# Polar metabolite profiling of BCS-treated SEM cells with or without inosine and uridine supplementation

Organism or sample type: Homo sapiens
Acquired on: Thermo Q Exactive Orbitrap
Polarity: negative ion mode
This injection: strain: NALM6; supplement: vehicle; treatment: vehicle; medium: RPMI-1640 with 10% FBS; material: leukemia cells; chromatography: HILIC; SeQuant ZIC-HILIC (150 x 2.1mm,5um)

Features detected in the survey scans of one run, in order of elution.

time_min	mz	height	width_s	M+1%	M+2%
13.09	586.993	5.1e4	18	-	-
13.09	229.036	4.7e4	17	-	-
13.09	761.085	4.3e4	9	-	-
13.11	216.052	9.9e5	13	9	-
13.11	159.529	9.7e5	13	11	-
13.11	418.030	9.1e5	13	14	-
13.11	110.026	8.8e5	14	9	-
13.11	641.134	3.1e5	9	31	-
13.11	257.030	2.6e5	26	16	-
13.11	172.063	2.5e5	13	-	-
13.11	277.943	2.4e5	39	-	-
13.11	128.529	1.5e5	13	-	-
13.11	537.053	1.2e5	20	-	-
13.11	523.075	1.1e5	15	-	-
13.11	151.982	9.7e4	48	-	-
13.11	522.062	8.9e4	34	-	-
13.11	501.016	6.7e4	12	-	-
13.11	362.019	4.0e4	6	-	-
13.13	342.044	1.1e6	17	14	9
13.13	87.009	5.1e5	7	-	-
13.13	663.116	4.9e5	11	28	-
13.13	146.047	2.6e5	15	-	-
13.13	373.041	2.6e5	15	-	-
13.13	284.041	2.4e5	13	-	-
13.13	440.011	2.1e5	17	-	-
13.13	716.037	1.4e5	9	-	-
13.13	187.959	1.3e5	32	-	-
13.13	358.018	1.1e5	14	-	-
13.13	423.040	1.0e5	14	-	-
13.13	328.048	8.5e4	14	-	-
13.13	387.057	8.0e4	26	-	-
13.13	380.029	7.4e4	11	-	-
13.13	293.997	7.3e4	49	-	-
13.13	509.059	6.6e4	62	-	-
13.13	80.017	6.5e4	12	-	-
13.13	135.972	5.2e4	26	-	-
13.13	243.015	3.7e4	12	-	-
13.13	537.978	3.3e4	11	-	-
13.13	519.079	3.2e4	8	-	-
13.15	96.960	8.0e5	106	-	-
